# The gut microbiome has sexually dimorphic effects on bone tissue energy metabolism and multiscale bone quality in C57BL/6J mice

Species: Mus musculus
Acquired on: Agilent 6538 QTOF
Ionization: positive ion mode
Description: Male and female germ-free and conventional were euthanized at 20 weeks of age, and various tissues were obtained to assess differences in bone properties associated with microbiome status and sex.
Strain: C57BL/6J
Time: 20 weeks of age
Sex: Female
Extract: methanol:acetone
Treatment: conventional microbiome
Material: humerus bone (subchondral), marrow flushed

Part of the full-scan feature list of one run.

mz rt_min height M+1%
114.914 17.67 1.1e3 -
259.108 17.67 9.8e2 -
148.991 17.67 9.3e2 -
147.028 17.71 3.5e3 -
158.963 17.71 1.9e3 -
126.965 17.71 1.4e3 -
126.062 17.71 1.4e3 -
138.097 17.73 4.2e3 -
99.998 17.73 2.3e3 -
215.119 17.73 1.3e3 -
130.155 17.76 2.4e3 -
195.909 17.76 1.1e3 -
158.976 17.78 2.1e3 -
120.949 17.78 1.8e3 -
301.134 17.78 1.8e3 -
316.794 17.78 1.2e3 -
243.936 17.80 1.4e3 -
111.943 17.83 1.6e3 -
138.101 17.85 2.9e3 -
305.154 17.87 1.5e3 -
239.234 17.87 1.3e3 -
121.964 17.87 1.2e3 -
120.968 17.89 5.5e3 -
198.909 17.89 1.6e3 -
134.940 17.89 1.4e3 -
134.988 17.89 1.2e3 -
111.965 17.89 1.1e3 -
141.957 17.94 5.4e3 -
285.276 17.94 2.4e3 -
193.972 17.96 1.6e3 -
111.940 17.98 1.6e3 -
132.063 18.01 1.6e3 -
236.851 18.01 1.5e3 -
106.047 18.03 2.0e3 -
110.056 18.03 1.1e3 -
149.021 18.03 1.1e3 -
128.960 18.05 1.6e3 -
114.088 18.05 1.4e3 -
123.135 18.05 1.0e3 -
124.012 18.07 2.6e3 -
105.008 18.07 1.7e3 -
305.239 18.07 1.1e3 -
217.103 18.10 4.1e3 -
168.933 18.10 3.2e3 -
133.008 18.10 1.4e3 -
141.953 18.12 5.9e3 -
285.271 18.12 2.6e3 -
220.932 18.12 2.0e3 -
143.995 18.12 1.6e3 -
150.912 18.12 1.2e3 -
160.176 18.12 1.2e3 -
126.961 18.14 2.5e3 -
195.909 18.14 1.4e3 -
149.935 18.14 1.1e3 -
193.923 18.17 5.0e3 -
133.004 18.17 1.9e3 -
174.143 18.17 1.5e3 -
289.155 18.17 1.2e3 -
123.054 18.19 3.2e3 -
245.133 18.19 1.5e3 -
130.982 18.21 2.6e3 -
161.977 18.21 2.1e3 -
231.249 18.21 1.3e3 -
149.042 18.23 2.0e3 -
215.119 18.23 1.6e3 -
120.903 18.23 1.5e3 -
204.884 18.26 1.7e3 -
166.936 18.28 3.5e3 -
142.974 18.30 3.1e3 -
138.101 18.30 2.9e3 -
104.051 18.30 1.2e3 -
218.915 18.30 9.8e2 -
120.968 18.35 7.2e3 -
301.140 18.35 1.7e3 -
134.988 18.35 1.7e3 -
266.954 18.35 1.2e3 -
285.276 18.37 2.7e3 -
191.938 18.37 2.1e3 -
183.971 18.37 1.8e3 -
294.896 18.37 1.6e3 -
305.239 18.37 1.5e3 -
138.097 18.39 3.1e3 -
130.978 18.39 1.8e3 -
162.903 18.39 1.6e3 -
149.935 18.39 1.5e3 -
158.976 18.42 2.7e3 -
120.949 18.42 2.3e3 -
150.933 18.42 1.6e3 -
112.987 18.42 1.4e3 -
160.176 18.42 1.3e3 -
297.164 18.44 1.3e3 -
193.972 18.46 1.7e3 -
267.113 18.46 1.4e3 -
130.982 18.51 2.4e3 -
236.851 18.51 1.2e3 -
107.006 18.53 3.1e3 -
111.940 18.53 1.8e3 -
172.856 18.53 1.5e3 -
270.912 18.53 1.5e3 -
177.950 18.53 1.3e3 -
150.123 18.53 1.0e3 -
174.143 18.55 2.1e3 -
150.929 18.55 1.9e3 -
123.027 18.55 1.6e3 -
110.056 18.55 1.5e3 -
120.078 18.55 1.1e3 -
120.964 18.57 8.9e3 -
132.099 18.60 1.3e3 -
231.249 18.62 1.8e3 -
130.155 18.62 1.7e3 -
316.794 18.62 1.6e3 -
176.986 18.62 1.5e3 -
193.928 18.64 4.6e3 -
217.103 18.64 4.0e3 -
143.995 18.64 1.7e3 -
124.036 18.64 1.2e3 -
285.271 18.67 3.4e3 -
226.901 18.67 2.3e3 -
204.889 18.67 1.5e3 -
381.291 18.67 1.1e3 -
214.915 18.69 3.4e3 -
1521.954 18.69 1.7e3 -
301.134 18.69 1.6e3 -
126.997 18.69 1.2e3 -
196.962 18.71 1.0e3 -
160.982 18.73 1.9e3 -
138.961 18.73 1.8e3 -
245.095 18.73 1.8e3 -
113.939 18.73 1.4e3 -
289.155 18.73 1.2e3 -
192.937 18.76 4.2e3 -
128.948 18.76 3.5e3 -
153.000 18.76 1.7e3 -
270.912 18.80 1.4e3 -
243.936 18.80 1.4e3 -
210.906 18.80 1.4e3 -
142.970 18.82 2.9e3 -
183.971 18.82 1.6e3 -
149.935 18.82 1.5e3 -
193.923 18.85 4.8e3 -
115.975 18.85 3.8e3 -
120.968 18.87 9.1e3 -
138.994 18.87 3.6e3 -
110.970 18.87 1.6e3 -
110.056 18.87 1.3e3 -
178.903 18.87 1.1e3 -
168.951 18.89 3.1e3 -
160.960 18.89 1.5e3 -
116.958 18.89 1.4e3 -
126.062 18.91 1.3e3 -
133.008 18.91 1.1e3 -
107.947 18.94 8.5e3 -
285.271 18.94 1.9e3 -
120.903 18.94 1.3e3 -
220.875 18.94 1.3e3 -
137.962 18.96 3.5e3 -
172.856 18.96 2.0e3 -
215.083 18.96 1.6e3 -
139.959 18.96 1.5e3 -
208.906 18.98 1.9e3 -
121.968 18.98 1.7e3 -
130.155 18.98 1.4e3 -
104.051 18.98 1.0e3 -
140.956 19.01 9.3e3 -
305.239 19.01 1.4e3 -
1521.948 19.01 1.3e3 -
101.990 19.01 1.1e3 -
100.939 19.03 5.1e3 -
158.946 19.05 2.6e3 -
111.940 19.05 2.4e3 -
285.276 19.05 2.2e3 -
111.965 19.05 2.0e3 -
198.909 19.05 1.4e3 -
126.997 19.05 1.4e3 -
150.929 19.07 2.4e3 -
113.935 19.07 1.6e3 -
122.946 19.10 6.0e3 -
102.951 19.10 3.2e3 -
102.937 19.12 4.1e3 -
246.857 19.12 3.4e3 -
109.987 19.12 3.3e3 -
149.042 19.12 2.5e3 -
176.986 19.12 1.7e3 -
116.973 19.14 5.2e3 -
116.992 19.14 3.0e3 -
285.271 19.14 2.2e3 -
160.982 19.14 1.7e3 -
138.097 19.16 2.4e3 -
117.931 19.16 2.3e3 -
172.856 19.16 2.2e3 -
294.896 19.16 1.9e3 -
277.210 19.16 1.3e3 -
164.925 19.16 1.3e3 -
220.860 19.16 1.1e3 -
175.915 19.19 5.6e3 -
146.077 19.19 4.2e3 -
240.953 19.19 2.3e3 -
193.991 19.19 2.1e3 -
100.074 19.19 1.6e3 -
172.861 19.21 2.1e3 -
100.928 19.23 8.0e3 -
126.961 19.23 3.2e3 -
130.978 19.23 1.8e3 -
204.884 19.23 1.7e3 -
105.008 19.23 1.4e3 -
160.960 19.23 1.4e3 -
209.978 19.26 1.4e3 -
120.078 19.26 1.3e3 -
1543.935 19.26 1.1e3 -
183.971 19.28 1.5e3 -
114.985 19.28 1.3e3 -
158.972 19.30 3.1e3 -
246.900 19.30 1.3e3 -
120.964 19.32 1.0e4 -
115.956 19.32 8.9e3 -
1259.932 19.32 2.0e3 -
123.962 19.37 9.7e3 -
193.928 19.37 5.9e3 -
130.982 19.37 2.4e3 -
297.164 19.37 1.5e3 -
236.851 19.37 1.5e3 -
166.954 19.37 1.4e3 -
180.904 19.37 1.0e3 -
111.943 19.39 2.5e3 -
305.239 19.39 1.6e3 -
141.957 19.41 9.5e3 -
133.924 19.41 4.5e3 -
132.063 19.41 1.7e3 -
245.095 19.41 1.6e3 -
161.977 19.41 1.2e3 -
295.188 19.41 1.0e3 -
193.972 19.44 1.4e3 -
289.155 19.44 1.3e3 -
267.113 19.44 9.7e2 -
118.907 19.46 3.7e3 -
215.119 19.46 1.9e3 -
112.987 19.46 1.3e3 -
125.984 19.48 2.2e3 -
1543.931 19.48 1.1e3 -
120.968 19.51 8.6e3 -
1243.958 19.51 2.8e3 -
201.883 19.51 1.8e3 -
143.995 19.51 1.5e3 -
126.062 19.51 1.1e3 -
181.981 19.53 6.9e3 -
114.955 19.55 5.1e3 -
164.992 19.55 3.0e3 -
195.909 19.55 2.2e3 -
134.891 19.57 6.9e3 -
193.923 19.57 4.9e3 -
342.231 19.57 1.0e3 -
230.884 19.60 6.1e3 -
112.046 19.60 1.3e3 -
126.997 19.62 1.4e3 -
114.985 19.62 1.2e3 -
243.936 19.62 1.1e3 -
101.990 19.62 1.1e3 -
152.901 19.64 5.1e3 -
120.949 19.64 2.3e3 -
138.101 19.64 2.2e3 -
113.939 19.64 1.8e3 -
161.977 19.64 1.7e3 -
120.964 19.66 7.6e3 -
285.276 19.66 2.9e3 -
353.263 19.66 2.6e3 -
174.947 19.66 1.1e3 -
105.008 19.69 1.6e3 -
138.961 19.69 1.4e3 -
176.986 19.69 1.4e3 -
142.974 19.71 2.6e3 -
178.024 19.71 2.3e3 -
240.958 19.71 1.7e3 -
123.027 19.71 1.7e3 -
130.978 19.73 2.0e3 -
110.970 19.73 1.7e3 -
245.095 19.73 1.5e3 -
136.996 19.75 8.4e3 -
134.887 19.75 5.9e3 -
226.906 19.75 1.5e3 -
100.939 19.78 4.5e3 -
111.940 19.78 3.0e3 -
136.110 19.78 2.7e3 -
110.056 19.80 1.8e3 -
153.000 19.80 1.6e3 -
305.239 19.80 1.4e3 -
110.005 19.85 3.5e3 -
214.915 19.85 3.3e3 -
152.927 19.85 1.5e3 -
137.106 19.85 1.2e3 -
116.958 19.85 1.2e3 -
113.939 19.87 2.1e3 -
142.970 19.87 2.0e3 -
217.097 19.89 4.4e3 -
126.965 19.89 3.0e3 -
226.901 19.89 1.3e3 -
150.912 19.91 2.4e3 -
110.974 19.91 1.9e3 -
162.899 19.91 1.2e3 -
1543.937 19.94 1.1e3 -
285.271 19.96 2.1e3 -
130.155 19.96 1.4e3 -
176.986 19.96 1.1e3 -
244.915 19.98 2.6e3 -
128.960 19.98 2.2e3 -
177.950 19.98 2.0e3 -
126.062 19.98 1.5e3 -
135.001 19.98 1.3e3 -
257.242 20.05 5.0e3 -
132.899 20.05 3.8e3 -
301.134 20.05 2.5e3 -
269.129 20.05 1.4e3 -
1521.952 20.05 1.1e3 -
121.964 20.07 1.4e3 -
294.896 20.07 1.2e3 -
120.968 20.10 7.9e3 -
113.935 20.10 1.9e3 -
277.210 20.10 1.4e3 -
160.960 20.10 1.3e3 -
116.992 20.12 2.6e3 -
220.932 20.12 1.6e3 -
130.922 20.14 2.9e3 -
133.008 20.14 1.7e3 -
138.961 20.14 1.3e3 -
161.977 20.14 1.2e3 -
289.155 20.14 1.1e3 -
149.042 20.16 2.3e3 -
120.952 20.19 1.6e3 -
239.234 20.21 1.4e3 -
116.947 20.21 1.3e3 -
116.958 20.21 1.3e3 -
160.176 20.21 1.1e3 -
134.940 20.23 2.7e3 -
158.976 20.23 2.7e3 -
120.903 20.23 1.3e3 -
258.247 20.23 1.1e3 -
118.907 20.25 4.3e3 -
111.943 20.25 3.6e3 -
150.933 20.25 3.1e3 -
113.939 20.25 2.1e3 -
112.987 20.25 1.6e3 -
130.962 20.25 1.3e3 -
111.940 20.28 3.3e3 -
142.970 20.28 2.5e3 -
125.984 20.28 2.2e3 -
128.960 20.28 2.2e3 -
152.927 20.28 1.1e3 -
124.963 20.30 7.1e3 -
217.103 20.30 4.6e3 -
236.851 20.30 1.5e3 -
1521.958 20.30 1.1e3 -
108.957 20.32 5.8e3 -
142.974 20.32 2.9e3 -
191.938 20.32 2.5e3 -
162.903 20.32 2.4e3 -
174.143 20.32 2.1e3 -
123.027 20.32 1.8e3 -
110.970 20.32 1.7e3 -
120.907 20.32 1.7e3 -
125.960 20.32 1.4e3 -
193.904 20.35 1.3e3 -
226.901 20.35 1.2e3 -
208.906 20.37 1.3e3 -
149.914 20.39 1.4e3 -
105.008 20.41 1.4e3 -
124.036 20.41 1.4e3 -
193.928 20.44 4.8e3 -
193.923 20.46 4.1e3 -
137.962 20.46 3.8e3 -
172.856 20.46 1.4e3 -
120.964 20.48 7.0e3 -
193.972 20.48 1.6e3 -
305.239 20.48 1.3e3 -
116.928 20.50 3.2e3 -
148.906 20.50 2.9e3 -
132.099 20.50 1.2e3 -
1543.934 20.53 1.2e3 -
160.982 20.55 1.7e3 -
236.851 20.55 1.1e3 -
285.276 20.57 3.0e3 -
130.982 20.57 2.8e3 -
138.097 20.57 2.3e3 -
120.903 20.57 1.4e3 -
142.970 20.59 2.1e3 -
110.056 20.59 1.7e3 -
158.976 20.62 3.2e3 -
1521.953 20.62 1.3e3 -
245.133 20.64 1.7e3 -
176.986 20.64 1.7e3 -
150.912 20.64 1.6e3 -
297.158 20.64 1.6e3 -
277.210 20.64 1.6e3 -
295.188 20.64 1.3e3 -
114.088 20.64 9.7e2 -
301.140 20.66 1.9e3 -
1221.975 20.69 2.0e3 -
111.965 20.69 1.8e3 -
243.936 20.69 1.2e3 -
141.957 20.71 9.1e3 -
138.097 20.73 1.8e3 -
120.903 20.73 1.1e3 -
